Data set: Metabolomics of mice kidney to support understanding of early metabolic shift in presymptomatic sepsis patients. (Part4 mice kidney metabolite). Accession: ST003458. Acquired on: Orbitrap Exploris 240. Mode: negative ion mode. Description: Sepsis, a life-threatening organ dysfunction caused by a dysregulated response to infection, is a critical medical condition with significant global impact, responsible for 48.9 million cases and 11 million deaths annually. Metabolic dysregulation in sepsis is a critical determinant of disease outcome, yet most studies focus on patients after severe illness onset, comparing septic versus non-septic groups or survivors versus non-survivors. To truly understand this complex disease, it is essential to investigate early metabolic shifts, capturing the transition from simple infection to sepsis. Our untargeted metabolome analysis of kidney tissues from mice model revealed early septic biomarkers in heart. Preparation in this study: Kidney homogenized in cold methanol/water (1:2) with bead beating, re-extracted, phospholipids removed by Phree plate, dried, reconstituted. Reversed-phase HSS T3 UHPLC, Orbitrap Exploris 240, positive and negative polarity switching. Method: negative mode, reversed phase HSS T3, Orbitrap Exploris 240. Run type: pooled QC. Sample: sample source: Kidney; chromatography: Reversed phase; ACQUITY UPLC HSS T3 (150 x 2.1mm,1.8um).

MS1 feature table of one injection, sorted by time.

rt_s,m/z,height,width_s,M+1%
93,144.923,2.4e5,2,-
93,261.073,2.3e5,2,-
93,188.941,2.2e5,5,-
93,257.126,1.8e5,2,-
93,159.078,1.8e5,3,-
93,203.068,1.7e5,2,-
93,170.941,1.7e5,29,7
93,243.028,1.5e5,2,-
93,101.941,1.4e5,4,-
93,177.903,1.4e5,2,-
93,233.078,1.3e5,3,-
93,101.934,1.3e5,2,-
93,185.057,1.2e5,3,-
93,272.027,1.2e5,3,-
93,260.089,1.2e5,3,-
93,157.931,1.0e5,3,-
93,287.136,1.0e5,3,-
93,219.099,1.0e5,3,-
93,274.985,1.0e5,3,-
93,115.921,9.4e4,3,-
93,336.091,9.4e4,3,-
93,134.895,8.9e4,3,-
93,222.098,8.2e4,3,-
93,337.039,8.1e4,3,-
93,143.935,8.1e4,5,-
93,128.035,8.0e4,3,-
93,171.911,7.7e4,3,-
93,258.075,7.2e4,3,-
93,229.987,7.1e4,4,-
93,102.934,6.1e4,6,-
93,154.947,6.1e4,56,-
93,590.194,5.7e4,3,-
93,189.940,5.6e4,3,-
94,287.002,3.2e5,2,-
94,191.020,3.0e5,3,-
94,162.982,2.3e5,19,-
94,129.019,2.2e5,3,-
94,355.009,1.8e5,3,-
94,111.009,1.6e5,3,-
94,208.986,1.5e5,3,-
